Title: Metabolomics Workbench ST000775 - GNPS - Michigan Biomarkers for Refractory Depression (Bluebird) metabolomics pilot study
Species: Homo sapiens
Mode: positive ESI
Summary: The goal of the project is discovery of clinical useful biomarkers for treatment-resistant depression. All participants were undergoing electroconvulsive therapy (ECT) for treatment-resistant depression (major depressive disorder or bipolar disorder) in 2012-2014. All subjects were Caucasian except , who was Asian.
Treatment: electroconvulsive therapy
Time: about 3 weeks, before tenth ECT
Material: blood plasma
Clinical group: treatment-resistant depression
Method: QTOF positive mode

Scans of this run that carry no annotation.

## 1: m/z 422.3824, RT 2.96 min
71.0871|5 89.0607|13 133.0836|8 151.0912|11 169.1888|4 195.0258|5 213.2302|6 251.0418|9 251.0523|21 257.9958|6 301.2587|7 301.2799|6 319.2854|100 321.2144|5 369.3174|6 387.3141|5 387.3507|7 405.2093|6 405.3532|40 405.3747|21 408.1548|5 422.3819|65

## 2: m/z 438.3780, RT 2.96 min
59.0630|5 89.0598|10 119.0835|3 133.0874|24 169.0309|11 177.1134|8 195.0391|6 195.1286|11 209.1549|7 239.1481|100 256.9684|3 357.3199|4 385.3091|24 385.3398|6 403.3485|18 421.3206|16 421.3476|30 421.3692|31 438.3755|73

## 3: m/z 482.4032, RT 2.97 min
89.0604|12 100.1096|3 133.0871|13 177.1113|7 195.0344|2 195.1172|4 209.0266|3 223.0615|4 281.0417|4 283.1766|61 299.0898|2 341.3040|7 357.0703|5 383.3367|2 429.3730|4 441.2871|1 447.3797|2 447.3932|2 465.3689|12 465.3863|11 482.4007|100

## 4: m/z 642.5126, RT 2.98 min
89.0596|4 133.0788|1 133.0897|4 177.1077|2 177.1191|1 195.0364|9 196.0372|6 256.2574|7 263.2299|3 299.2510|5 344.2114|1 361.2443|5 362.2390|7 369.3608|4 415.2631|11 522.3743|12 566.0729|5 582.3615|1 607.5716|10 625.4775|21 625.5089|20 642.5040|100

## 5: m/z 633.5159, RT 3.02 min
59.0630|20 195.0370|3 253.0942|4 299.1436|2 335.2024|1 337.2079|1 353.1992|7 470.3453|1 491.2018|9 491.2226|3 498.1470|2 513.3167|2 515.2627|1 529.2537|1 551.2822|2 560.1352|1 571.1662|2 573.2377|2 597.4626|1 616.1650|6 616.1865|10 633.5142|100

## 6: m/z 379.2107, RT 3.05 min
98.9771|6 149.0237|39 154.9318|7 195.0318|6 196.9397|17 202.0514|9 214.9517|100 217.0204|28 256.9723|17 258.9510|20 258.9646|22 258.9799|10 279.0875|4 279.0946|11 280.0887|9 280.1037|26 318.9722|23 319.0105|20 361.3083|7 361.3411|10 361.3881|7 362.1483|10

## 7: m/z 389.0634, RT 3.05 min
116.9677|26 134.9783|4 152.9886|2 195.0363|100 371.0543|21 389.0646|7

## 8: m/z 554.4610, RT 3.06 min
73.0479|4 133.0862|3 207.0332|14 223.0634|27 266.9998|19 281.0511|25 285.0056|2 297.0817|5 341.0250|4 355.0687|69 371.1017|100 519.1487|3 537.1483|8 537.4351|19 554.4612|51

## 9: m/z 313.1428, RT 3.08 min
59.0638|10 91.0539|100 118.0839|5 119.0926|21 149.0215|94 161.1480|8 205.0907|23 313.1449|52

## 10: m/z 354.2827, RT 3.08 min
103.0745|43 116.9670|3 163.1241|8 163.1401|12 175.1294|41 195.0347|4 232.9759|5 233.9814|10 294.0036|5 337.2227|3 354.2853|100

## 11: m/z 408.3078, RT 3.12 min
81.0202|13 94.0273|6 149.0236|19 150.0925|9 164.1058|9 195.0325|6 195.1207|17 206.1550|9 220.1669|4 221.1733|65 222.1795|14 248.1675|12 250.1747|100 266.1711|41 309.0410|18 334.3036|10 362.3003|22 373.3069|6 390.2931|5 391.3368|20 406.2971|24 408.3125|89

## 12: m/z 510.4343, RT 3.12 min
71.0904|5 85.1024|2 89.0612|4 99.1350|2 104.1100|7 133.0890|12 177.1075|4 177.1153|8 184.0775|17 195.1350|2 221.1333|3 283.1810|6 299.2911|3 351.2645|3 390.9626|2 459.3635|5 493.4087|73 493.4588|2 510.4347|100

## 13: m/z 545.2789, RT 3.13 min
165.0295|5 183.0415|15 229.0047|25 379.1057|13 417.1553|2 435.1715|100 545.2823|27

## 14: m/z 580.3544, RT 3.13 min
116.9659|12 195.0369|100 545.4553|3 562.4961|6

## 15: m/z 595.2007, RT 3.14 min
59.0627|24 195.0335|6 279.2262|11 293.2523|8 295.2325|7 297.2498|6 401.1948|30 405.3811|9 406.3791|9 436.3674|6 472.8920|12 524.4412|6 542.4760|20 559.4717|18 559.4924|11 560.4445|8 560.4754|95 560.5082|9 577.4788|14 577.5049|7 578.4883|59 595.2025|100

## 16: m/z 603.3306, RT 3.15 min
59.0632|8 91.0567|1 195.0401|4 217.0203|1 240.0784|4 251.1725|2 321.2071|2 379.1078|8 409.3116|9 435.1642|16 439.2155|8 499.2206|1 543.3526|7 543.3809|9 545.2740|6 603.3289|100

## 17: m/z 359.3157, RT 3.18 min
59.0605|4 85.0684|4 98.9786|3 136.9262|5 153.0638|4 195.0404|3 217.0208|10 229.0970|3 230.0443|3 238.9985|13 256.9672|12 257.9697|12 266.0700|4 298.9469|8 299.0017|11 299.0203|13 299.0812|3 341.1129|3 341.2120|9 341.3047|19 342.0984|100 342.3365|3

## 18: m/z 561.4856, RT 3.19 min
59.0660|10 194.9714|6 216.9860|5 217.0179|100 309.0330|6 367.0844|6 367.1534|18 367.2738|6 367.3400|20 377.3494|6 419.3879|11 433.2685|9 443.2740|2 457.2621|2 459.2244|9 499.1528|9 501.2771|9 543.3807|5 543.4383|7 543.4630|5 543.4869|4 543.5271|2

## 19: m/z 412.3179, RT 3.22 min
83.0867|4 89.0612|8 100.1126|14 107.0700|3 150.0249|5 151.0258|4 217.0181|98 218.0204|100 218.0425|4 232.9822|33 275.2638|52 292.0297|4 293.0038|24 311.0157|8 329.2424|6 352.0429|16 352.3085|13 377.3334|4 394.3455|4 394.3735|4 395.2940|5 412.3181|31

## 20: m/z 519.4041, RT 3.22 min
59.0528|8 59.0621|5 177.0507|6 195.0354|37 232.9742|13 233.1772|10 234.9748|7 235.0819|10 239.1604|14 325.1654|28 381.0352|4 461.2930|33 502.3988|44 510.9042|10 519.4053|100

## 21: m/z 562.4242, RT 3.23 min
104.1054|5 125.0056|1 184.0704|4 217.0191|55 218.0224|19 367.2825|4 368.2801|3 502.2049|2 562.4204|100

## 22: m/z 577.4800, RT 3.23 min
195.0354|3 232.9846|24 250.9930|4 292.9996|7 405.3775|2 503.2334|3 517.2551|100 535.2488|2 535.2718|4 559.4785|14 577.4774|16

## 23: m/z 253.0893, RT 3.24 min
59.0631|45 88.9375|3 114.9522|2 116.9684|79 134.9795|6 152.9890|3 195.0371|100

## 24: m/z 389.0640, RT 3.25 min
116.9677|28 134.9774|4 195.0353|100 329.2415|16 371.0541|18 389.0667|7

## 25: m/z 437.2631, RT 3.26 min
59.0625|100 195.0436|4 243.0740|18 256.9445|5 256.9541|14 256.9651|18 323.1556|10 377.1540|11 396.2791|17 402.3382|23 420.3342|18

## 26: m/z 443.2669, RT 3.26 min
309.2110|33 323.2261|100 324.2260|2 327.2217|6 341.2365|13 383.2455|22 443.2678|29

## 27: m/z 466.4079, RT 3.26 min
89.0572|4 243.0157|2 253.2539|4 272.2210|6 294.3206|4 323.2317|12 324.2344|27 403.3778|19 405.2380|16 406.2361|100 425.3127|11 431.2718|89 431.3482|17 431.3704|8 449.1658|8 449.1907|25 449.2785|30 449.3680|22 449.3916|14

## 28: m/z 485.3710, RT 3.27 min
59.0620|6 302.3134|3 307.2436|7 323.2203|36 323.2433|3 324.2305|100 342.2350|10 365.2608|10 383.2798|4 384.2453|28 384.2601|19 384.2931|6 384.3138|4 402.2844|4 425.2239|6 427.0112|8 444.2693|4

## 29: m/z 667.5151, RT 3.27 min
309.2114|15 322.2068|1 323.2263|35 327.2198|3 341.2350|5 383.2474|8 473.3548|1 607.4982|24 625.4978|2 625.5415|1 667.5143|100

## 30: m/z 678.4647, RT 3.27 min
125.0041|1 184.0734|24 184.0988|1 524.3629|1 617.1724|7 618.1704|11 618.1917|7 642.4677|1 661.4618|1 678.4730|100

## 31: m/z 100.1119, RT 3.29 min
53.0412|3 55.0572|100 83.0876|72 100.1138|55

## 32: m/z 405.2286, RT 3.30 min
59.0628|5 69.0714|2 95.0977|1 116.9716|5 149.0266|4 195.0329|5 211.0698|4 217.0131|3 323.2161|4 323.2296|14 327.2872|3 327.2980|1 341.2420|2 345.2154|29 364.2603|5 370.2999|6 405.2242|100

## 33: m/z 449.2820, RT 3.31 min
59.0628|4 104.9941|8 116.9740|4 117.0111|10 147.0204|5 195.0355|3 243.0173|18 315.2273|11 356.0645|12 367.2837|100 372.1067|2 372.1217|5 387.2413|3 388.9741|2 389.2622|36 389.3054|2 403.3588|2 407.2702|8 417.1409|4 417.1813|7 423.2655|3 432.3431|3

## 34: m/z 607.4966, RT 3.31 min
205.0553|3 219.1737|8 323.2265|100 341.2393|19 367.2906|2 413.2503|6 413.2763|4 547.2691|3 549.3270|3 549.3964|2 607.4974|82

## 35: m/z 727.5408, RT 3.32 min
309.2095|18 323.2251|20 327.2198|2 341.2354|4 383.2404|7 443.2660|21 607.4937|28 667.5156|100 727.5447|10

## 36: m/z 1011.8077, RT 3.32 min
309.2046|5 323.2320|3 635.5045|2 653.4968|3 667.5164|100 685.5082|3 727.4407|3 727.4767|2 727.5087|3 727.5375|9 951.7202|8 951.7678|5 1011.8125|42

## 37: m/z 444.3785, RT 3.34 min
59.0628|74 100.1124|3 309.2124|2 310.2135|5 311.2043|2 323.2263|8 324.2283|28 341.2334|2 342.2407|4 367.2635|4 384.2517|8 444.3809|100

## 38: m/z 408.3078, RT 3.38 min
81.0203|16 94.0263|6 149.0239|14 150.0916|8 164.1031|7 178.1189|9 192.1340|8 195.1222|13 206.1528|12 221.1746|69 222.1872|5 248.1565|11 249.1730|8 250.1777|100 266.1644|10 266.1784|16 294.1664|10 362.3076|21 391.2734|4 391.3319|10 391.3622|4 408.3065|45

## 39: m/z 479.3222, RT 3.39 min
59.0635|30 100.1106|3 112.0754|1 195.0355|6 237.0889|2 314.9860|2 396.9954|8 443.3519|4 443.3757|9 444.3465|6 461.3832|15 479.3237|100

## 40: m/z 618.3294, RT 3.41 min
195.0338|2 442.0053|2 600.3661|1 618.3258|100

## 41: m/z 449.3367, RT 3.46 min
59.0618|77 116.9679|4 195.0337|49 327.0349|7 387.0947|33 431.3925|8 449.3313|100

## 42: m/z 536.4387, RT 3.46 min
59.0601|3 59.0696|8 100.1092|2 147.0682|7 195.0435|9 281.0494|13 341.0143|6 342.3606|6 415.0357|13 416.0251|2 442.3686|14 460.3658|5 460.3746|18 460.4058|5 478.3870|100 519.1161|5 519.1322|2 519.3074|7 536.4317|79

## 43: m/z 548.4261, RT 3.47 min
59.0522|7 137.1319|2 173.1518|14 175.1378|4 195.0382|2 231.1881|2 231.2106|4 233.1772|2 251.1976|8 279.2346|18 289.2231|3 349.2628|3 354.2722|4 428.0061|2 461.3460|3 488.2336|7 495.4065|5 507.2422|4 531.2576|2 531.4457|25 539.9139|14 548.4332|100

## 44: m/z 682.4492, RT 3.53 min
59.0629|9 165.0330|1 195.0438|5 327.2175|1 353.1814|3 495.2531|2 496.2782|1 497.2683|2 546.1570|2 553.3367|2 608.2593|2 608.4135|6 609.3867|1 609.4050|4 622.2320|3 622.3311|4 637.3400|18 664.4834|1 665.4366|3 665.4598|25 682.4546|100

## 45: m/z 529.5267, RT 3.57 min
59.0629|3 113.0971|15 116.9706|2 195.0362|6 217.0204|7 256.2639|100 305.0306|4 335.1299|7 335.2212|12 397.3805|8 409.2714|6 417.1597|6 423.2555|5 469.2296|4 469.3130|2 494.4300|2 527.7111|3 529.5310|50

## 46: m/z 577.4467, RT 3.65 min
59.0528|23 115.1120|13 165.0912|11 173.1537|25 175.1318|7 195.0357|23 231.1955|13 233.1753|17 293.2030|6 298.7613|9 391.3557|29 422.3662|7 429.3756|14 435.3569|11 459.3897|7 463.3622|17 523.4527|14 541.4627|12 542.4548|7 559.4692|100 568.9325|68 569.4362|14

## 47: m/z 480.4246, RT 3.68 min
71.0879|2 88.0782|3 89.0611|7 133.0855|8 177.1158|3 196.0313|2 207.0307|7 223.0620|12 239.1434|11 281.0507|15 281.0673|3 297.0818|3 313.3126|3 316.0205|4 371.0979|6 419.3831|3 445.1084|5 445.3734|4 462.4037|3 463.1352|5 463.4003|100 480.4279|75

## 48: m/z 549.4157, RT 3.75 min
89.0613|7 133.0857|10 177.1122|5 195.0374|6 221.1415|3 355.3618|4 385.3605|5 406.2455|9 414.7609|5 429.1859|4 433.3536|3 489.1246|3 489.2000|4 489.2560|4 514.4393|4 531.3732|5 531.4243|5 532.4250|4 532.4543|5 540.9057|27 547.3445|3 549.4160|100

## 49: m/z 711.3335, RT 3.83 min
59.0624|7 59.0738|1 83.0893|1 100.1091|3 175.1274|2 425.3174|2 426.3071|8 427.3304|3 517.3421|1 517.3546|9 517.3802|2 650.1382|2 651.1606|2 651.3317|1 694.5512|2 694.5717|6 709.0388|2 711.3405|100

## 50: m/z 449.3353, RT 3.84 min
59.0631|100 194.9608|10 195.0276|7 195.0364|12 323.0477|13 387.0855|10 449.3352|93

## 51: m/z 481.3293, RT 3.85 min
116.9678|5 167.0694|5 167.0759|10 168.0705|3 195.0293|6 195.0387|13 256.9597|9 275.0119|5 281.0496|11 297.0861|2 298.0708|10 327.2844|30 327.2970|5 327.3195|5 420.9883|3 421.2771|20 427.3568|9 428.3347|3 428.3716|36 446.3562|16 446.3735|100 463.3049|6

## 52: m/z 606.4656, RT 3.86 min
57.0761|2 59.0518|13 115.1107|5 115.1305|2 173.1535|19 175.1313|8 175.1445|3 195.0239|1 231.1914|14 233.1740|6 233.1988|4 269.7131|3 291.2195|8 313.2968|3 347.2783|6 355.2531|6 422.3635|7 526.4299|2 546.3959|8 597.9385|19 597.9660|12 606.4684|100

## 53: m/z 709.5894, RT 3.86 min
59.0595|3 117.0925|5 175.1324|10 233.1717|8 291.2175|4 423.9565|2 425.3063|100 651.3589|3 692.5596|29

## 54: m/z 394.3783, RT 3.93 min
59.0622|100 89.0659|2 133.0848|3 148.8883|5 149.0189|4 151.0310|4 195.1232|6 232.9852|19 250.9961|2 293.0087|13 293.0282|5 311.0040|2 377.2605|6 377.3185|3 377.3283|9 394.3793|55

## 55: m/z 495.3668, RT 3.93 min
59.0617|13 155.0712|12 335.3435|26 374.9371|47 374.9986|28 413.2592|49 435.2859|40 442.4223|10 449.3549|31 477.3498|100

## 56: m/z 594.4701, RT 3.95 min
83.0868|2 100.1141|14 121.0997|1 173.1291|2 195.1392|1 261.2246|2 263.2339|1 279.2334|21 405.3778|7 427.3597|1 449.2210|1 513.4691|2 523.4446|4 523.4642|3 532.2650|1 534.3117|1 541.4625|6 559.4704|32 577.4691|5 577.4933|2 577.5129|3 594.4736|100

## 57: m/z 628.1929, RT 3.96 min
73.0483|3 147.0677|3 149.0447|3 207.0395|2 223.0635|26 241.0744|3 267.0013|18 281.0514|19 297.0812|10 299.0628|2 341.0177|22 355.0717|94 371.1008|100 389.1068|2 415.2719|3 429.0881|16 445.1231|23 593.1249|2 593.1640|8 611.1639|4 611.4760|3 628.1980|41

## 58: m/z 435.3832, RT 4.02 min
116.9764|8 117.0124|5 150.1156|6 159.0176|6 165.0334|16 183.0373|6 184.0804|8 195.0246|4 195.0363|6 229.0070|21 314.9899|100 333.0014|11 373.2716|12 374.9832|15 375.0098|15 417.3678|17 435.3837|68

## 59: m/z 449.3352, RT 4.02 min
59.0626|98 116.9675|2 195.0321|5 255.0030|4 407.2543|3 449.3377|100

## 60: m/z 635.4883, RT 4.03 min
59.0513|5 59.0633|4 115.1102|3 116.9669|2 117.0927|3 173.1537|10 175.1332|3 195.0387|6 195.0512|2 196.0367|5 197.0382|2 233.1695|3 233.1781|4 289.2370|1 298.7385|3 347.2747|4 383.3052|2 407.3057|3 554.4048|3 555.4288|2 626.9634|18 635.4919|100

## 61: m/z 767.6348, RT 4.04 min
117.0913|5 175.1329|8 233.1737|6 291.2146|3 483.3501|100 544.2203|3 750.6065|31 767.6322|50

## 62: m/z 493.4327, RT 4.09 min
59.0633|22 100.1122|8 195.0351|11 217.0146|12 239.0067|6 251.0475|17 252.0492|6 308.1090|13 363.1750|25 364.1754|26 364.1921|7 415.3127|8 420.2401|40 431.3030|7 433.0229|11 433.0422|16 433.1509|9 433.2602|12 476.2827|16 476.3020|100 491.8868|6 493.4273|42

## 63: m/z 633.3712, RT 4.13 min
116.9706|12 184.0658|4 195.0362|100 243.2308|2 269.0060|3 373.0938|4 498.1326|4 498.1500|8 559.1727|5 571.1663|9 573.4117|3 573.4327|2 597.4323|4 598.1638|4 616.1454|8 616.1774|12 616.2053|4 633.3735|20
